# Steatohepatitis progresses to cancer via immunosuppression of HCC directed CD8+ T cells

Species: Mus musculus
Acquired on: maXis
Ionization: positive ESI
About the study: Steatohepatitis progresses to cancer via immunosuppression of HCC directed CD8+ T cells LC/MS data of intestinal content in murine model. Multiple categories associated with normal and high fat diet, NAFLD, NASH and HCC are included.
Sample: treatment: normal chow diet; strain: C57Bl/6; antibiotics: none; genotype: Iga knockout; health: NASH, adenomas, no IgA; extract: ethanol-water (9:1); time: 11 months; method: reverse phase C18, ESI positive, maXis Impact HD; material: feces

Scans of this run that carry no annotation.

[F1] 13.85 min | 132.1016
mz | rel. int. [%]
85.0780 | 9
85.9556 | 4
86.0942 | 58
98.0074 | 6
111.0183 | 15
121.9640 | 7
132.1038 | 100

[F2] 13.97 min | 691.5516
mz | rel. int. [%]
128.0693 | 2
162.9897 | 2
191.1800 | 2
309.1734 | 2
314.1114 | 2
353.2580 | 2
393.2068 | 2
397.1566 | 2
410.2516 | 2
434.2967 | 2
434.3763 | 2
438.2844 | 2
448.6524 | 2
477.4537 | 3
525.3484 | 2
548.3055 | 2
554.8648 | 2
571.3918 | 2
622.4263 | 2
632.4844 | 2
652.4734 | 2
665.9386 | 2
688.5549 | 2
689.4479 | 2
689.5162 | 4
689.8746 | 3
689.9854 | 3
691.5510 | 100

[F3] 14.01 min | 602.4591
mz | rel. int. [%]
241.2778 | 6
278.1564 | 4
279.1306 | 4
282.1126 | 4
292.1333 | 5
293.1453 | 7
294.1510 | 4
298.1446 | 4
308.1266 | 5
317.2953 | 4
321.1353 | 12
322.1427 | 8
323.1591 | 10
334.1410 | 4
336.1557 | 3
374.2157 | 4
377.2047 | 4
390.2286 | 4
449.2812 | 4
461.2899 | 4
474.2970 | 5
502.3432 | 4
504.3524 | 4
518.3654 | 6
545.3820 | 4
572.4196 | 4
599.5317 | 11
602.4575 | 100

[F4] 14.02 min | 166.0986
mz | rel. int. [%]
80.9455 | 6
120.0806 | 5
124.0830 | 15
125.1148 | 10
127.1268 | 9
148.0899 | 28
149.0686 | 9
150.0583 | 8
150.1058 | 7
166.0995 | 100

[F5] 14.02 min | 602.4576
mz | rel. int. [%]
134.0679 | 4
191.0923 | 4
221.1327 | 4
237.1154 | 4
293.2804 | 5
294.1489 | 4
295.1592 | 4
307.1330 | 4
309.1465 | 5
321.1415 | 13
322.1467 | 10
348.1942 | 5
349.1818 | 4
371.3495 | 4
376.1983 | 6
391.2190 | 7
404.2251 | 6
405.2207 | 6
413.3619 | 4
433.3037 | 5
449.8133 | 4
474.2975 | 5
516.3480 | 8
572.1819 | 5
572.4207 | 6
577.9945 | 4
599.5299 | 4
602.4590 | 100

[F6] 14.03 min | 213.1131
mz | rel. int. [%]
130.0858 | 45
131.0854 | 12
170.1905 | 8
213.1128 | 100

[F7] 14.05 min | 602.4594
mz | rel. int. [%]
106.0651 | 6
134.0178 | 5
164.1476 | 7
166.9121 | 5
202.1201 | 5
289.1126 | 5
290.1352 | 5
296.0795 | 5
306.1513 | 7
307.1246 | 6
317.1779 | 7
321.1411 | 7
322.1525 | 10
348.1653 | 5
348.1993 | 5
349.1946 | 5
354.3143 | 5
391.2111 | 5
507.7111 | 5
516.3395 | 7
530.3620 | 5
531.4125 | 5
586.4266 | 5
587.5416 | 6
599.4570 | 8
599.5453 | 13
600.4324 | 5
602.4599 | 100

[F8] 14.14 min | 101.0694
mz | rel. int. [%]
87.1502 | 6
101.0692 | 100

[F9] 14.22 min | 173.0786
mz | rel. int. [%]
133.9302 | 8
135.0504 | 8
173.0757 | 100

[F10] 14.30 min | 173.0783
mz | rel. int. [%]
80.9478 | 10
130.0652 | 12
131.0797 | 8
133.9199 | 4
141.0247 | 12
151.0730 | 7
173.0781 | 100

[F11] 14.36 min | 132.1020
mz | rel. int. [%]
80.0489 | 10
86.0943 | 100
87.1006 | 8
88.0044 | 13
103.9286 | 7
118.0214 | 23
120.0229 | 9
121.9635 | 30
123.9516 | 6
132.1035 | 84

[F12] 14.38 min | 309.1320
mz | rel. int. [%]
131.0807 | 9
174.0040 | 7
175.0357 | 15
219.8976 | 6
228.1591 | 7
243.1229 | 6
246.9304 | 5
262.8777 | 7
276.0669 | 6
307.1115 | 7
307.1706 | 6
309.1331 | 100

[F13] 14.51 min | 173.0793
mz | rel. int. [%]
127.9529 | 7
151.9371 | 5
173.0777 | 100

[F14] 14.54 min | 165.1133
mz | rel. int. [%]
81.0421 | 9
107.0583 | 8
119.9525 | 9
119.9764 | 5
121.0833 | 8
123.0899 | 7
124.0861 | 38
137.9848 | 7
147.0912 | 8
148.0327 | 9
148.0835 | 31
165.1167 | 100

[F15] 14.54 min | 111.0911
mz | rel. int. [%]
89.0006 | 10
97.0032 | 11
100.0155 | 17
106.0136 | 12
109.0170 | 16
111.0895 | 100

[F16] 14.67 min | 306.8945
mz | rel. int. [%]
90.9737 | 100
91.0011 | 4
91.0494 | 4
92.0505 | 8
140.9257 | 5
158.0108 | 7
158.9643 | 7
161.0879 | 3
196.9336 | 5
216.8982 | 7
235.9176 | 5
238.9094 | 8
240.9026 | 10
251.2043 | 6
256.8415 | 6
260.1478 | 7
260.8957 | 10
262.9115 | 5
266.0502 | 5
266.9315 | 5
272.8800 | 8
286.8598 | 5
290.8947 | 6
305.3020 | 59

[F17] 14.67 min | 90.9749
mz | rel. int. [%]
78.9961 | 29
88.0039 | 100
88.9992 | 4

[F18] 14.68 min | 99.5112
mz | rel. int. [%]
77.9941 | 10
78.9976 | 10
79.9870 | 8
82.0643 | 12
83.0828 | 10
87.0032 | 15
88.0034 | 100
88.0452 | 16
89.0025 | 14
90.9797 | 16
91.0059 | 6
96.0074 | 9
97.0088 | 83
98.0060 | 27

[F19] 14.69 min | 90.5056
mz | rel. int. [%]
74.9960 | 6
78.9969 | 7
82.9926 | 5
83.9944 | 3
87.0026 | 100
87.9358 | 3
88.0019 | 59
89.0026 | 9

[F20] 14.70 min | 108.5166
mz | rel. int. [%]
77.9785 | 9
77.9970 | 13
86.0040 | 9
86.9708 | 6
87.0029 | 100
94.0125 | 6
96.0073 | 46
97.1272 | 5
97.8750 | 6
98.0125 | 66
98.9194 | 2
99.9448 | 8
100.9341 | 5
105.0120 | 8

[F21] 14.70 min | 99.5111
mz | rel. int. [%]
77.9967 | 14
78.9960 | 9
87.0037 | 27
88.0034 | 62
88.9999 | 30
90.9459 | 8
91.0084 | 6
95.9433 | 8
96.0070 | 35
97.0081 | 100
98.0058 | 29

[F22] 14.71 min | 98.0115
mz | rel. int. [%]
74.9378 | 16
77.9982 | 27
78.9992 | 14
87.0016 | 100
88.0017 | 85
88.9992 | 14
90.9457 | 13
91.9743 | 7
95.0101 | 30
96.0093 | 24
98.0114 | 33

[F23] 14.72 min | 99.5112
mz | rel. int. [%]
77.9825 | 3
77.9947 | 3
79.0004 | 8
87.0031 | 47
87.0645 | 5
88.0037 | 39
89.0013 | 11
90.9453 | 10
93.9214 | 3
94.9397 | 3
96.0088 | 19
97.0079 | 100
97.0309 | 6
97.1111 | 5
98.0060 | 4

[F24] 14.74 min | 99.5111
mz | rel. int. [%]
74.9359 | 3
77.9988 | 5
78.9984 | 18
80.0013 | 6
80.9852 | 4
83.9956 | 4
87.0032 | 92
88.0023 | 61
89.0027 | 5
90.0073 | 4
90.9447 | 3
96.0072 | 41
97.0088 | 100
97.0291 | 6
98.0031 | 12

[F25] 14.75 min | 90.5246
mz | rel. int. [%]
77.9981 | 27
78.9971 | 8
79.0146 | 13
82.0179 | 3
82.9893 | 4
86.9392 | 2
87.0025 | 100
87.0503 | 2
87.0884 | 3
88.0028 | 33
88.0224 | 7
89.0018 | 3

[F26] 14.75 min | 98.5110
mz | rel. int. [%]
77.9966 | 30
78.9970 | 7
83.9945 | 8
87.0022 | 97
88.0008 | 9
89.9956 | 3
90.9496 | 12
95.0109 | 7
96.0087 | 100
96.8781 | 4
97.0082 | 58

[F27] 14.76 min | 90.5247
mz | rel. int. [%]
77.9957 | 12
78.9984 | 2
79.0142 | 3
80.0195 | 2
87.0025 | 100
88.0021 | 25
88.0231 | 7
88.9993 | 4

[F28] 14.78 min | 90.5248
mz | rel. int. [%]
77.9969 | 9
78.9970 | 2
79.0168 | 3
82.0131 | 2
87.0025 | 100
88.0044 | 7
88.0212 | 15

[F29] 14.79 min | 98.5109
mz | rel. int. [%]
78.0000 | 18
87.0027 | 100
88.0031 | 23
88.0237 | 25
88.9477 | 10
96.0084 | 82
97.0076 | 50

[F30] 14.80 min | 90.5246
mz | rel. int. [%]
77.9960 | 12
79.0176 | 4
82.9952 | 5
87.0021 | 100
88.0036 | 22
88.0214 | 20
89.0114 | 2

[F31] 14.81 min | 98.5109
mz | rel. int. [%]
77.9964 | 6
78.9981 | 15
87.0025 | 100
88.0013 | 11
89.0081 | 13
96.0085 | 71
97.0066 | 31

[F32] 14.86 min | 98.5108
mz | rel. int. [%]
77.9935 | 4
78.9987 | 5
82.9936 | 8
86.0039 | 7
87.0020 | 100
88.0049 | 12
90.0056 | 3
95.0106 | 4
95.9869 | 5
96.0082 | 65

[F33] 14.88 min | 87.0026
mz | rel. int. [%]
75.0090 | 50
76.9981 | 38
80.0151 | 22
81.9926 | 18
82.9768 | 16
84.0138 | 100

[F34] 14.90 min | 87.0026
mz | rel. int. [%]
75.0087 | 64
84.0118 | 100
87.0026 | 20

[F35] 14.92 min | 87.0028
mz | rel. int. [%]
75.0080 | 44
80.0102 | 49
83.8756 | 32
84.0138 | 100

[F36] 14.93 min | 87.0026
mz | rel. int. [%]
75.0093 | 67
76.9974 | 18
80.0147 | 26
84.0132 | 100
87.0018 | 23

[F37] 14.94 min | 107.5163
mz | rel. int. [%]
84.0122 | 33
84.0499 | 14
86.0048 | 100
86.9723 | 10
88.9516 | 13
93.0183 | 48
95.0111 | 38
96.0060 | 9
97.9494 | 15
98.0102 | 8
105.0146 | 10

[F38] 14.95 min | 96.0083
mz | rel. int. [%]
76.9977 | 2
77.9969 | 8
85.0075 | 3
86.0062 | 6
87.0028 | 100
90.9460 | 7
93.0181 | 4
93.1048 | 3
96.0088 | 35

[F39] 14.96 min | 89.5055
mz | rel. int. [%]
77.9968 | 10
86.0049 | 8
87.0030 | 100

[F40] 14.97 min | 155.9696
mz | rel. int. [%]
84.0133 | 7
88.9660 | 10
90.9480 | 26
95.9710 | 8
97.9671 | 13
98.9727 | 14
99.0443 | 9
99.0608 | 7
100.9418 | 16
108.9557 | 8
111.9654 | 12
111.9822 | 33
113.9633 | 45
115.9448 | 16
126.9672 | 9
128.9482 | 8
132.9573 | 100
133.9540 | 14
134.9641 | 7
135.9271 | 9
135.9442 | 35
142.9551 | 26
145.9893 | 11
148.9711 | 10
150.9671 | 91
153.0173 | 7
153.9756 | 15
155.9683 | 13

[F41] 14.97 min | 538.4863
mz | rel. int. [%]
259.8797 | 17
329.1918 | 23
330.9468 | 16
336.2103 | 21
341.8842 | 16
355.1991 | 16
367.8410 | 16
390.8270 | 16
402.3288 | 16
403.8170 | 16
421.2005 | 20
473.6962 | 18
475.1107 | 19
478.3333 | 16
479.1544 | 18
493.4550 | 18
496.4639 | 17
498.4652 | 22
498.4991 | 22
498.7502 | 16
501.2722 | 19
508.9873 | 19
510.0019 | 100
510.5035 | 22
515.1253 | 22
517.8976 | 21
518.9936 | 20
519.6976 | 18

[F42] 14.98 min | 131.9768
mz | rel. int. [%]
74.8833 | 12
74.9364 | 17
78.9960 | 20
85.0063 | 13
85.0486 | 9
86.0948 | 74
87.0051 | 11
87.0991 | 12
88.0024 | 12
88.0126 | 11
88.9516 | 26
90.0165 | 14
90.9027 | 40
90.9459 | 92
92.9041 | 12
93.0166 | 12
94.9993 | 10
97.0151 | 30
98.9479 | 11
100.9397 | 18
100.9909 | 12
106.0261 | 11
113.9620 | 100
114.9474 | 10
114.9621 | 13
115.9648 | 49
128.9538 | 10
130.0043 | 12

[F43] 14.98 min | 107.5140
mz | rel. int. [%]
76.9996 | 2
77.9972 | 11
82.9961 | 3
86.0055 | 12
87.0032 | 100
90.9457 | 5
95.0126 | 2
96.0082 | 34
97.9523 | 3
99.9469 | 14

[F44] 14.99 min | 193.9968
mz | rel. int. [%]
77.0374 | 4
90.9461 | 13
100.9421 | 11
100.9704 | 5
102.9475 | 5
108.9603 | 4
111.9824 | 6
115.9639 | 4
116.9602 | 8
118.9413 | 4
132.9582 | 13
142.9533 | 6
144.9580 | 4
146.9687 | 7
148.9917 | 28
149.0111 | 9
150.9690 | 20
155.9734 | 25
163.9767 | 5
164.9852 | 100
165.9934 | 6
168.9428 | 4
170.9756 | 6
171.9894 | 10
172.9938 | 4
173.9851 | 22
174.9831 | 7
179.1266 | 6

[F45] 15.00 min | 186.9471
mz | rel. int. [%]
84.9576 | 23
90.9486 | 14
98.9745 | 40
99.9680 | 24
105.9323 | 16
113.1434 | 15
113.9643 | 25
114.9677 | 23
116.9730 | 41
117.9343 | 17
117.9796 | 83
118.9412 | 26
119.9544 | 17
119.9773 | 28
126.9697 | 23
127.9763 | 15
128.9509 | 48
135.9455 | 19
139.0169 | 17
143.9609 | 17
145.9306 | 17
153.0097 | 18
159.9629 | 15
163.9400 | 81
164.9848 | 100
166.9894 | 24
174.9808 | 20
181.9498 | 15

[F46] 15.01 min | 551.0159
mz | rel. int. [%]
74.9307 | 6
113.9690 | 4
115.9583 | 24
133.9700 | 12
351.0478 | 5
381.9076 | 4
399.8483 | 4
441.1367 | 4
453.9554 | 7
484.3799 | 5
486.0556 | 4
492.4785 | 4
495.3804 | 4
497.0312 | 4
518.4713 | 6
519.0024 | 6
526.0029 | 7
526.9921 | 91
527.4965 | 27
527.9978 | 7
530.8880 | 4
531.2341 | 4
537.5045 | 11
538.5006 | 100
539.0084 | 27
539.5001 | 10
540.0008 | 6
544.6566 | 4
